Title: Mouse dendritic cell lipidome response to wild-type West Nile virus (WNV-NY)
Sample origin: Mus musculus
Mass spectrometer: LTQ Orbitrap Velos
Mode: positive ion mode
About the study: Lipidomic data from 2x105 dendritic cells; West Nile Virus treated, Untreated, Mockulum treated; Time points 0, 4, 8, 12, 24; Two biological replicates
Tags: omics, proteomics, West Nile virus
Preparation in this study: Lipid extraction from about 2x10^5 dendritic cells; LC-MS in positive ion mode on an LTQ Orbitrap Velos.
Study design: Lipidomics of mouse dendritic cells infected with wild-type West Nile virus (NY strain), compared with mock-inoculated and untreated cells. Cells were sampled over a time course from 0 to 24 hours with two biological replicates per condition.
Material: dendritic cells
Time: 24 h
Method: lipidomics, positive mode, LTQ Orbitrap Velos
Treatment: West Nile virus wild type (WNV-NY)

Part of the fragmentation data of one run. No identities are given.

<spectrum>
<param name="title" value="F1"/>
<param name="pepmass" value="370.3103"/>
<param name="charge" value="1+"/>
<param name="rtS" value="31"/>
<peakList>
  <pt mz="361.9637" intensity="64"/>
  <pt mz="359.8448" intensity="23"/>
  <pt mz="334.2373" intensity="999"/>
  <pt mz="328.0842" intensity="59"/>
  <pt mz="324.1638" intensity="24"/>
  <pt mz="316.2278" intensity="58"/>
  <pt mz="310.9705" intensity="21"/>
  <pt mz="220.1322" intensity="202"/>
  <pt mz="195.0374" intensity="117"/>
  <pt mz="138.9940" intensity="51"/>
  <pt mz="128.9548" intensity="41"/>
  <pt mz="109.0345" intensity="26"/>
</peakList>
</spectrum>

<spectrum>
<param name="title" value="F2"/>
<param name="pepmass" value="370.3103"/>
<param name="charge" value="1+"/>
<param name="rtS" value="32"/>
<peakList>
  <pt mz="361.7998" intensity="40"/>
  <pt mz="360.7420" intensity="39"/>
  <pt mz="355.2216" intensity="103"/>
  <pt mz="353.1290" intensity="177"/>
  <pt mz="352.0417" intensity="250"/>
  <pt mz="335.2790" intensity="171"/>
  <pt mz="334.2245" intensity="999"/>
  <pt mz="332.2932" intensity="34"/>
  <pt mz="328.1168" intensity="64"/>
  <pt mz="327.0879" intensity="73"/>
  <pt mz="325.2264" intensity="118"/>
  <pt mz="311.2303" intensity="48"/>
  <pt mz="307.1276" intensity="47"/>
  <pt mz="294.1509" intensity="109"/>
  <pt mz="293.1647" intensity="35"/>
  <pt mz="281.0381" intensity="37"/>
  <pt mz="220.1287" intensity="61"/>
  <pt mz="199.0379" intensity="43"/>
</peakList>
</spectrum>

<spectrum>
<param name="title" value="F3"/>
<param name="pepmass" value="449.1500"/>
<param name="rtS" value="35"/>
<peakList>
  <pt mz="449.1502" intensity="279"/>
  <pt mz="393.0890" intensity="999"/>
  <pt mz="337.0261" intensity="226"/>
  <pt mz="260.9946" intensity="50"/>
  <pt mz="218.2380" intensity="31"/>
  <pt mz="138.9344" intensity="31"/>
  <pt mz="109.0771" intensity="109"/>
  <pt mz="105.1281" intensity="32"/>
</peakList>
</spectrum>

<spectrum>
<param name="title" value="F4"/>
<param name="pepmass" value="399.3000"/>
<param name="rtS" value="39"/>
<peakList>
  <pt mz="387.4354" intensity="54"/>
  <pt mz="337.7262" intensity="53"/>
  <pt mz="313.8083" intensity="52"/>
  <pt mz="309.8383" intensity="56"/>
  <pt mz="299.1637" intensity="333"/>
  <pt mz="270.8625" intensity="59"/>
  <pt mz="199.0742" intensity="999"/>
  <pt mz="190.1324" intensity="49"/>
  <pt mz="153.8723" intensity="50"/>
  <pt mz="143.0113" intensity="94"/>
  <pt mz="120.0232" intensity="46"/>
  <pt mz="101.0965" intensity="78"/>
</peakList>
</spectrum>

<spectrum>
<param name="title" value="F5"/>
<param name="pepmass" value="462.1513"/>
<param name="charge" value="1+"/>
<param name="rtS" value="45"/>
<peakList>
  <pt mz="445.1929" intensity="580"/>
  <pt mz="444.1238" intensity="219"/>
  <pt mz="439.4211" intensity="40"/>
  <pt mz="433.1503" intensity="999"/>
  <pt mz="425.4797" intensity="40"/>
  <pt mz="418.8164" intensity="20"/>
  <pt mz="417.1355" intensity="68"/>
  <pt mz="400.1960" intensity="28"/>
  <pt mz="399.0771" intensity="70"/>
  <pt mz="380.9217" intensity="52"/>
  <pt mz="376.9820" intensity="75"/>
  <pt mz="343.3054" intensity="34"/>
  <pt mz="342.2402" intensity="63"/>
  <pt mz="307.0091" intensity="36"/>
  <pt mz="263.2509" intensity="28"/>
  <pt mz="255.0976" intensity="48"/>
  <pt mz="237.0260" intensity="45"/>
  <pt mz="194.8526" intensity="54"/>
</peakList>
</spectrum>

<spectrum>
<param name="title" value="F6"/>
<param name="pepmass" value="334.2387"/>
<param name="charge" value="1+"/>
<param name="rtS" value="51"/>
<peakList>
  <pt mz="334.2396" intensity="999"/>
  <pt mz="324.1026" intensity="60"/>
  <pt mz="317.1707" intensity="290"/>
  <pt mz="316.1916" intensity="324"/>
  <pt mz="312.8801" intensity="79"/>
  <pt mz="302.0847" intensity="109"/>
  <pt mz="298.2260" intensity="49"/>
  <pt mz="290.2567" intensity="71"/>
  <pt mz="278.0854" intensity="74"/>
  <pt mz="273.9037" intensity="43"/>
  <pt mz="250.1238" intensity="60"/>
  <pt mz="248.1283" intensity="62"/>
  <pt mz="243.1692" intensity="46"/>
  <pt mz="234.0642" intensity="51"/>
  <pt mz="230.2625" intensity="83"/>
  <pt mz="215.0640" intensity="115"/>
  <pt mz="194.0818" intensity="783"/>
  <pt mz="182.1259" intensity="51"/>
</peakList>
</spectrum>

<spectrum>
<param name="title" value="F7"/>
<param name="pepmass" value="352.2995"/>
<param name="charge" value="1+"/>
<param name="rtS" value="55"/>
<peakList>
  <pt mz="335.9297" intensity="162"/>
  <pt mz="335.1308" intensity="860"/>
  <pt mz="334.2858" intensity="999"/>
  <pt mz="325.1002" intensity="141"/>
  <pt mz="317.3254" intensity="130"/>
  <pt mz="307.1737" intensity="453"/>
  <pt mz="296.2339" intensity="105"/>
  <pt mz="293.0682" intensity="261"/>
  <pt mz="292.1613" intensity="199"/>
  <pt mz="291.1773" intensity="159"/>
  <pt mz="282.1813" intensity="218"/>
  <pt mz="278.2031" intensity="207"/>
  <pt mz="264.0946" intensity="124"/>
  <pt mz="263.1758" intensity="149"/>
  <pt mz="252.0149" intensity="94"/>
  <pt mz="247.1882" intensity="107"/>
  <pt mz="189.1424" intensity="98"/>
  <pt mz="156.9086" intensity="105"/>
</peakList>
</spectrum>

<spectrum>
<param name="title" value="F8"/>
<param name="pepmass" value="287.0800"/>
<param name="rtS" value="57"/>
<peakList>
  <pt mz="278.1813" intensity="195"/>
  <pt mz="269.2701" intensity="856"/>
  <pt mz="259.2189" intensity="116"/>
  <pt mz="251.2583" intensity="103"/>
  <pt mz="248.9313" intensity="119"/>
  <pt mz="243.0613" intensity="112"/>
  <pt mz="241.2505" intensity="88"/>
  <pt mz="231.1896" intensity="94"/>
  <pt mz="229.2675" intensity="57"/>
  <pt mz="225.0311" intensity="332"/>
  <pt mz="224.0788" intensity="68"/>
  <pt mz="217.1075" intensity="53"/>
  <pt mz="216.0642" intensity="47"/>
  <pt mz="199.1867" intensity="60"/>
  <pt mz="187.0611" intensity="63"/>
  <pt mz="178.1411" intensity="118"/>
  <pt mz="177.0657" intensity="999"/>
  <pt mz="125.1065" intensity="102"/>
</peakList>
</spectrum>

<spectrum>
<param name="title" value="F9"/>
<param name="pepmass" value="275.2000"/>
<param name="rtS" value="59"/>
<peakList>
  <pt mz="259.1437" intensity="26"/>
  <pt mz="258.2290" intensity="193"/>
  <pt mz="257.1815" intensity="999"/>
  <pt mz="247.1559" intensity="122"/>
  <pt mz="240.1391" intensity="59"/>
  <pt mz="239.2566" intensity="107"/>
  <pt mz="229.1883" intensity="313"/>
  <pt mz="219.1769" intensity="52"/>
  <pt mz="215.0301" intensity="75"/>
  <pt mz="201.0371" intensity="43"/>
  <pt mz="199.1300" intensity="43"/>
  <pt mz="191.1496" intensity="36"/>
  <pt mz="187.1968" intensity="25"/>
  <pt mz="149.1073" intensity="51"/>
  <pt mz="132.9688" intensity="31"/>
  <pt mz="131.1440" intensity="30"/>
  <pt mz="121.0607" intensity="26"/>
  <pt mz="119.0645" intensity="26"/>
</peakList>
</spectrum>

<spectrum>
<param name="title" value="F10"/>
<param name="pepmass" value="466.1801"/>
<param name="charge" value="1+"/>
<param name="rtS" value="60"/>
<peakList>
  <pt mz="457.3687" intensity="118"/>
  <pt mz="449.2130" intensity="999"/>
  <pt mz="448.1517" intensity="216"/>
  <pt mz="439.9871" intensity="51"/>
  <pt mz="434.2851" intensity="87"/>
  <pt mz="421.3871" intensity="82"/>
  <pt mz="408.2344" intensity="111"/>
  <pt mz="406.2247" intensity="115"/>
  <pt mz="381.9599" intensity="43"/>
  <pt mz="381.0165" intensity="79"/>
  <pt mz="368.1959" intensity="62"/>
  <pt mz="356.2679" intensity="30"/>
  <pt mz="346.2211" intensity="32"/>
  <pt mz="336.1832" intensity="43"/>
  <pt mz="335.3513" intensity="32"/>
  <pt mz="300.0971" intensity="46"/>
  <pt mz="258.1942" intensity="43"/>
  <pt mz="216.9990" intensity="42"/>
</peakList>
</spectrum>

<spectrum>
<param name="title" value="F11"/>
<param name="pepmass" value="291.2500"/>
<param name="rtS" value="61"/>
<peakList>
  <pt mz="291.2514" intensity="221"/>
  <pt mz="275.3155" intensity="999"/>
  <pt mz="274.1977" intensity="652"/>
  <pt mz="273.2706" intensity="947"/>
  <pt mz="263.1357" intensity="357"/>
  <pt mz="255.3092" intensity="50"/>
  <pt mz="247.0156" intensity="97"/>
  <pt mz="231.1189" intensity="133"/>
  <pt mz="229.1724" intensity="112"/>
  <pt mz="215.1656" intensity="59"/>
  <pt mz="213.1666" intensity="63"/>
  <pt mz="199.1292" intensity="72"/>
  <pt mz="179.0520" intensity="79"/>
  <pt mz="175.1446" intensity="68"/>
  <pt mz="153.1088" intensity="59"/>
  <pt mz="151.1617" intensity="210"/>
  <pt mz="109.0002" intensity="50"/>
  <pt mz="97.0898" intensity="50"/>
</peakList>
</spectrum>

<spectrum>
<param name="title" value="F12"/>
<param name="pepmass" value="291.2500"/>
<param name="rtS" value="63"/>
<peakList>
  <pt mz="275.1632" intensity="999"/>
  <pt mz="274.2403" intensity="514"/>
  <pt mz="273.1758" intensity="872"/>
  <pt mz="263.0914" intensity="261"/>
  <pt mz="259.2042" intensity="111"/>
  <pt mz="255.2367" intensity="315"/>
  <pt mz="250.1706" intensity="128"/>
  <pt mz="249.1738" intensity="205"/>
  <pt mz="246.2708" intensity="226"/>
  <pt mz="245.2284" intensity="314"/>
  <pt mz="233.0327" intensity="156"/>
  <pt mz="229.0933" intensity="91"/>
  <pt mz="220.9705" intensity="98"/>
  <pt mz="217.1536" intensity="95"/>
  <pt mz="214.1526" intensity="82"/>
  <pt mz="213.1492" intensity="117"/>
  <pt mz="177.1908" intensity="118"/>
  <pt mz="151.1162" intensity="252"/>
</peakList>
</spectrum>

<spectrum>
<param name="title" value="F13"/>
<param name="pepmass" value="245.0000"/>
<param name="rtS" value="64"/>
<peakList>
  <pt mz="228.2824" intensity="101"/>
  <pt mz="225.9722" intensity="43"/>
  <pt mz="217.2173" intensity="47"/>
  <pt mz="214.8477" intensity="35"/>
  <pt mz="203.1654" intensity="50"/>
  <pt mz="201.1787" intensity="94"/>
  <pt mz="199.1553" intensity="42"/>
  <pt mz="189.1389" intensity="126"/>
  <pt mz="187.1030" intensity="157"/>
  <pt mz="186.1026" intensity="50"/>
  <pt mz="179.1440" intensity="143"/>
  <pt mz="170.1054" intensity="21"/>
  <pt mz="165.0328" intensity="227"/>
  <pt mz="163.1622" intensity="47"/>
  <pt mz="146.9657" intensity="999"/>
  <pt mz="132.0586" intensity="51"/>
  <pt mz="128.9937" intensity="53"/>
  <pt mz="83.0274" intensity="47"/>
</peakList>
</spectrum>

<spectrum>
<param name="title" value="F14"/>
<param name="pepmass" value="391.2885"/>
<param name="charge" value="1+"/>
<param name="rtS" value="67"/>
<peakList>
  <pt mz="374.1292" intensity="43"/>
  <pt mz="373.1756" intensity="152"/>
  <pt mz="360.2366" intensity="18"/>
  <pt mz="359.2001" intensity="24"/>
  <pt mz="346.3413" intensity="80"/>
  <pt mz="338.3566" intensity="18"/>
  <pt mz="332.1167" intensity="23"/>
  <pt mz="328.9034" intensity="26"/>
  <pt mz="313.2948" intensity="24"/>
  <pt mz="307.1631" intensity="38"/>
  <pt mz="304.1677" intensity="19"/>
  <pt mz="303.2693" intensity="34"/>
  <pt mz="279.7401" intensity="29"/>
  <pt mz="279.1137" intensity="999"/>
  <pt mz="261.1241" intensity="204"/>
  <pt mz="166.9854" intensity="315"/>
  <pt mz="148.9965" intensity="922"/>
  <pt mz="113.1148" intensity="524"/>
</peakList>
</spectrum>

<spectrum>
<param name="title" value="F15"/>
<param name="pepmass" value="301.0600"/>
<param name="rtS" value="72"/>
<peakList>
  <pt mz="301.0623" intensity="999"/>
  <pt mz="287.1067" intensity="17"/>
  <pt mz="244.9992" intensity="259"/>
  <pt mz="240.2332" intensity="24"/>
  <pt mz="229.1233" intensity="11"/>
  <pt mz="195.2451" intensity="8"/>
  <pt mz="168.9834" intensity="10"/>
  <pt mz="147.0219" intensity="13"/>
  <pt mz="94.0492" intensity="8"/>
</peakList>
</spectrum>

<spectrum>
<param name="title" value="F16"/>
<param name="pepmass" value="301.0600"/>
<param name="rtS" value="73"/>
<peakList>
  <pt mz="284.0152" intensity="212"/>
  <pt mz="283.1889" intensity="999"/>
  <pt mz="282.1767" intensity="142"/>
  <pt mz="269.1954" intensity="536"/>
  <pt mz="266.2700" intensity="140"/>
  <pt mz="265.2507" intensity="421"/>
  <pt mz="260.9115" intensity="77"/>
  <pt mz="259.8401" intensity="261"/>
  <pt mz="256.2566" intensity="258"/>
  <pt mz="255.2939" intensity="125"/>
  <pt mz="245.0677" intensity="752"/>
  <pt mz="229.1742" intensity="131"/>
  <pt mz="227.1343" intensity="206"/>
  <pt mz="211.9731" intensity="69"/>
  <pt mz="201.1251" intensity="108"/>
  <pt mz="172.2105" intensity="98"/>
  <pt mz="159.0846" intensity="108"/>
  <pt mz="129.0209" intensity="84"/>
</peakList>
</spectrum>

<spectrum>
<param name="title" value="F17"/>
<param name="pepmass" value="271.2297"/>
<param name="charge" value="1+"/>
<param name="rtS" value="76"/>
<peakList>
  <pt mz="253.1692" intensity="329"/>
  <pt mz="251.8790" intensity="301"/>
  <pt mz="231.9239" intensity="999"/>
  <pt mz="229.8612" intensity="318"/>
  <pt mz="217.1456" intensity="870"/>
  <pt mz="214.1501" intensity="346"/>
  <pt mz="199.1351" intensity="522"/>
  <pt mz="164.0640" intensity="326"/>
  <pt mz="163.0812" intensity="385"/>
  <pt mz="102.0647" intensity="417"/>
  <pt mz="98.9766" intensity="594"/>
</peakList>
</spectrum>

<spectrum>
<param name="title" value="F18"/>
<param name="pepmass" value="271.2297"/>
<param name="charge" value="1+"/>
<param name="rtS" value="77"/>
<peakList>
  <pt mz="271.2300" intensity="65"/>
  <pt mz="255.1923" intensity="50"/>
  <pt mz="254.2242" intensity="185"/>
  <pt mz="253.2419" intensity="999"/>
  <pt mz="235.2317" intensity="423"/>
  <pt mz="225.1772" intensity="114"/>
  <pt mz="221.1462" intensity="84"/>
  <pt mz="219.2306" intensity="78"/>
  <pt mz="217.2112" intensity="47"/>
  <pt mz="215.1349" intensity="38"/>
  <pt mz="211.1341" intensity="37"/>
  <pt mz="199.1321" intensity="348"/>
  <pt mz="197.1295" intensity="98"/>
  <pt mz="175.1350" intensity="65"/>
  <pt mz="171.1618" intensity="73"/>
  <pt mz="147.1442" intensity="79"/>
  <pt mz="129.1159" intensity="36"/>
  <pt mz="99.1030" intensity="42"/>
</peakList>
</spectrum>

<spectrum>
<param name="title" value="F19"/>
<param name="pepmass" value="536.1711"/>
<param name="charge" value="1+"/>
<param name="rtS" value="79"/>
<peakList>
  <pt mz="503.1147" intensity="53"/>
  <pt mz="458.4943" intensity="31"/>
  <pt mz="424.1162" intensity="30"/>
  <pt mz="415.0390" intensity="495"/>
  <pt mz="359.0312" intensity="152"/>
  <pt mz="355.0716" intensity="35"/>
  <pt mz="344.9781" intensity="177"/>
  <pt mz="341.0230" intensity="77"/>
  <pt mz="326.9650" intensity="50"/>
  <pt mz="299.0641" intensity="999"/>
  <pt mz="281.0529" intensity="455"/>
  <pt mz="244.7258" intensity="34"/>
  <pt mz="239.0961" intensity="47"/>
  <pt mz="223.0656" intensity="73"/>
  <pt mz="221.0859" intensity="85"/>
  <pt mz="167.0566" intensity="189"/>
  <pt mz="165.0811" intensity="31"/>
  <pt mz="149.0461" intensity="438"/>
</peakList>
</spectrum>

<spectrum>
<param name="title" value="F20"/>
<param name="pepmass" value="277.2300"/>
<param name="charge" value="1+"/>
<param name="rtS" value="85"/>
<peakList>
  <pt mz="262.2926" intensity="44"/>
  <pt mz="260.1983" intensity="999"/>
  <pt mz="259.2327" intensity="519"/>
  <pt mz="249.2561" intensity="314"/>
  <pt mz="245.1521" intensity="37"/>
  <pt mz="242.2534" intensity="312"/>
  <pt mz="241.2294" intensity="103"/>
  <pt mz="221.1880" intensity="176"/>
  <pt mz="213.1673" intensity="41"/>
  <pt mz="203.1642" intensity="182"/>
  <pt mz="189.1369" intensity="49"/>
  <pt mz="185.1830" intensity="36"/>
  <pt mz="150.1729" intensity="42"/>
  <pt mz="149.1275" intensity="68"/>
  <pt mz="141.0891" intensity="37"/>
  <pt mz="135.0727" intensity="52"/>
  <pt mz="133.1735" intensity="58"/>
  <pt mz="121.1106" intensity="36"/>
</peakList>
</spectrum>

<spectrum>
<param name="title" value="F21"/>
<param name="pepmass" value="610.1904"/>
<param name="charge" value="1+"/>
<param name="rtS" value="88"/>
<peakList>
  <pt mz="557.1483" intensity="23"/>
  <pt mz="418.9974" intensity="69"/>
  <pt mz="415.0400" intensity="85"/>
  <pt mz="400.9869" intensity="121"/>
  <pt mz="373.0874" intensity="31"/>
  <pt mz="355.0725" intensity="999"/>
  <pt mz="352.0569" intensity="21"/>
  <pt mz="344.9805" intensity="35"/>
  <pt mz="299.0636" intensity="219"/>
  <pt mz="285.0119" intensity="268"/>
  <pt mz="281.0543" intensity="103"/>
  <pt mz="266.8577" intensity="20"/>
  <pt mz="239.0966" intensity="180"/>
  <pt mz="221.0860" intensity="260"/>
  <pt mz="187.0387" intensity="20"/>
  <pt mz="167.0572" intensity="76"/>
  <pt mz="149.0461" intensity="185"/>
  <pt mz="93.9707" intensity="21"/>
</peakList>
</spectrum>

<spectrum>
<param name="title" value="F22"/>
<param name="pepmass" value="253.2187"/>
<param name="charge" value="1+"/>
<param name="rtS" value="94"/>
<peakList>
  <pt mz="235.9209" intensity="43"/>
  <pt mz="235.1614" intensity="999"/>
  <pt mz="217.0977" intensity="315"/>
  <pt mz="211.1080" intensity="88"/>
  <pt mz="207.2375" intensity="106"/>
  <pt mz="195.1278" intensity="58"/>
  <pt mz="193.1169" intensity="92"/>
  <pt mz="183.1320" intensity="87"/>
  <pt mz="177.0374" intensity="63"/>
  <pt mz="175.0586" intensity="99"/>
  <pt mz="171.0540" intensity="54"/>
  <pt mz="169.0449" intensity="76"/>
  <pt mz="165.1340" intensity="52"/>
  <pt mz="133.1083" intensity="82"/>
  <pt mz="127.1686" intensity="143"/>
  <pt mz="125.1224" intensity="48"/>
  <pt mz="123.0890" intensity="46"/>
  <pt mz="111.0875" intensity="46"/>
</peakList>
</spectrum>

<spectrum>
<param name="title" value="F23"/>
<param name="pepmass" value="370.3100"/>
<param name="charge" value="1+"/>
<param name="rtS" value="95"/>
<peakList>
  <pt mz="361.9642" intensity="168"/>
  <pt mz="352.2090" intensity="68"/>
  <pt mz="334.2378" intensity="999"/>
  <pt mz="328.0832" intensity="144"/>
  <pt mz="316.2256" intensity="85"/>
  <pt mz="208.1320" intensity="212"/>
  <pt mz="195.0377" intensity="182"/>
  <pt mz="138.9939" intensity="185"/>
</peakList>
</spectrum>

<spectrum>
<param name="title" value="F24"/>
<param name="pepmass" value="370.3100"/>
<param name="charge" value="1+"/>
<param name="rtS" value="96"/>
<peakList>
  <pt mz="362.1510" intensity="132"/>
  <pt mz="356.2113" intensity="149"/>
  <pt mz="355.1909" intensity="95"/>
  <pt mz="353.0723" intensity="360"/>
  <pt mz="352.0690" intensity="374"/>
  <pt mz="335.2347" intensity="61"/>
  <pt mz="334.2681" intensity="999"/>
  <pt mz="329.0962" intensity="284"/>
  <pt mz="327.9916" intensity="152"/>
  <pt mz="327.0125" intensity="65"/>
  <pt mz="313.9732" intensity="67"/>
  <pt mz="313.2227" intensity="83"/>
  <pt mz="310.2933" intensity="81"/>
  <pt mz="307.2318" intensity="73"/>
  <pt mz="294.3535" intensity="80"/>
  <pt mz="281.3297" intensity="64"/>
  <pt mz="187.1114" intensity="85"/>
  <pt mz="184.1819" intensity="73"/>
</peakList>
</spectrum>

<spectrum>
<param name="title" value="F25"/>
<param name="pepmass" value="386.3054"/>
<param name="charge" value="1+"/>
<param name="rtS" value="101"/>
<peakList>
  <pt mz="370.0382" intensity="57"/>
  <pt mz="369.1661" intensity="292"/>
  <pt mz="368.0891" intensity="121"/>
  <pt mz="351.3391" intensity="72"/>
  <pt mz="344.9111" intensity="49"/>
  <pt mz="344.0045" intensity="70"/>
  <pt mz="342.9780" intensity="79"/>
  <pt mz="341.9914" intensity="118"/>
  <pt mz="341.1857" intensity="430"/>
  <pt mz="339.3723" intensity="150"/>
  <pt mz="327.1506" intensity="34"/>
  <pt mz="323.3231" intensity="282"/>
  <pt mz="316.2402" intensity="43"/>
  <pt mz="305.2389" intensity="45"/>
  <pt mz="294.2700" intensity="395"/>
  <pt mz="292.2325" intensity="39"/>
  <pt mz="276.2744" intensity="999"/>
  <pt mz="232.1901" intensity="33"/>
</peakList>
</spectrum>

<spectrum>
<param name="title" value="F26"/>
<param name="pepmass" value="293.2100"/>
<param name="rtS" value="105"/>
<peakList>
  <pt mz="277.2501" intensity="158"/>
  <pt mz="276.2712" intensity="999"/>
  <pt mz="275.1956" intensity="418"/>
  <pt mz="261.2035" intensity="73"/>
  <pt mz="258.2963" intensity="147"/>
  <pt mz="257.2485" intensity="32"/>
  <pt mz="250.2201" intensity="33"/>
  <pt mz="247.1319" intensity="39"/>
  <pt mz="240.3050" intensity="48"/>
  <pt mz="237.0056" intensity="43"/>
  <pt mz="223.1752" intensity="68"/>
  <pt mz="216.2532" intensity="53"/>
  <pt mz="181.1617" intensity="116"/>
  <pt mz="180.1792" intensity="76"/>
  <pt mz="171.1913" intensity="47"/>
  <pt mz="170.2146" intensity="73"/>
  <pt mz="164.1795" intensity="44"/>
  <pt mz="163.1417" intensity="109"/>
</peakList>
</spectrum>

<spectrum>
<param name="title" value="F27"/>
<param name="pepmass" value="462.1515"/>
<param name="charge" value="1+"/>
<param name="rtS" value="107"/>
<peakList>
  <pt mz="452.9561" intensity="162"/>
  <pt mz="445.1412" intensity="999"/>
  <pt mz="444.2482" intensity="488"/>
  <pt mz="440.1891" intensity="172"/>
  <pt mz="434.0002" intensity="37"/>
  <pt mz="433.2811" intensity="155"/>
  <pt mz="430.3338" intensity="50"/>
  <pt mz="417.3195" intensity="100"/>
  <pt mz="412.1035" intensity="31"/>
  <pt mz="405.8951" intensity="28"/>
  <pt mz="395.2572" intensity="26"/>
  <pt mz="389.9698" intensity="119"/>
  <pt mz="342.9998" intensity="33"/>
  <pt mz="332.2996" intensity="36"/>
  <pt mz="321.1502" intensity="37"/>
  <pt mz="306.9691" intensity="43"/>
  <pt mz="195.0997" intensity="49"/>
  <pt mz="176.1065" intensity="38"/>
</peakList>
</spectrum>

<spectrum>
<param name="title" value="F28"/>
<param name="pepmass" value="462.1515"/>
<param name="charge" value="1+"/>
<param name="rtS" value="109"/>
<peakList>
  <pt mz="453.8960" intensity="135"/>
  <pt mz="446.2264" intensity="147"/>
  <pt mz="445.2251" intensity="999"/>
  <pt mz="444.2148" intensity="523"/>
  <pt mz="433.1131" intensity="515"/>
  <pt mz="430.2972" intensity="66"/>
  <pt mz="427.3025" intensity="198"/>
  <pt mz="419.7043" intensity="44"/>
  <pt mz="417.1967" intensity="85"/>
  <pt mz="406.3617" intensity="73"/>
  <pt mz="402.1559" intensity="75"/>
  <pt mz="388.1076" intensity="60"/>
  <pt mz="377.4664" intensity="254"/>
  <pt mz="373.8541" intensity="45"/>
  <pt mz="350.1306" intensity="87"/>
  <pt mz="332.1850" intensity="49"/>
  <pt mz="325.2682" intensity="87"/>
  <pt mz="282.2523" intensity="97"/>
</peakList>
</spectrum>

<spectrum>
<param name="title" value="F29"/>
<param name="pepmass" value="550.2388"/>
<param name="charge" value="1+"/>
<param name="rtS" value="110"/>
<peakList>
  <pt mz="533.2321" intensity="390"/>
  <pt mz="532.1842" intensity="999"/>
  <pt mz="518.2902" intensity="251"/>
  <pt mz="506.1389" intensity="138"/>
  <pt mz="494.1479" intensity="515"/>
  <pt mz="492.7546" intensity="151"/>
  <pt mz="486.4342" intensity="85"/>
  <pt mz="471.3413" intensity="85"/>
  <pt mz="465.0212" intensity="75"/>
  <pt mz="462.2001" intensity="82"/>
  <pt mz="455.1814" intensity="86"/>
  <pt mz="454.1665" intensity="103"/>
  <pt mz="433.3580" intensity="138"/>
  <pt mz="388.1836" intensity="79"/>
  <pt mz="369.2918" intensity="391"/>
  <pt mz="331.1119" intensity="126"/>
  <pt mz="182.1024" intensity="81"/>
  <pt mz="164.1078" intensity="99"/>
</peakList>
</spectrum>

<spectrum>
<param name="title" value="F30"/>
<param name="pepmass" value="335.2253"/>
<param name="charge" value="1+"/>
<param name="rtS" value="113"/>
<peakList>
  <pt mz="317.2610" intensity="999"/>
  <pt mz="275.1962" intensity="45"/>
  <pt mz="269.9234" intensity="43"/>
  <pt mz="266.0492" intensity="44"/>
  <pt mz="187.9228" intensity="56"/>
  <pt mz="149.0246" intensity="79"/>
  <pt mz="145.8255" intensity="45"/>
  <pt mz="142.9003" intensity="53"/>
  <pt mz="128.9547" intensity="99"/>
  <pt mz="118.8632" intensity="43"/>
</peakList>
</spectrum>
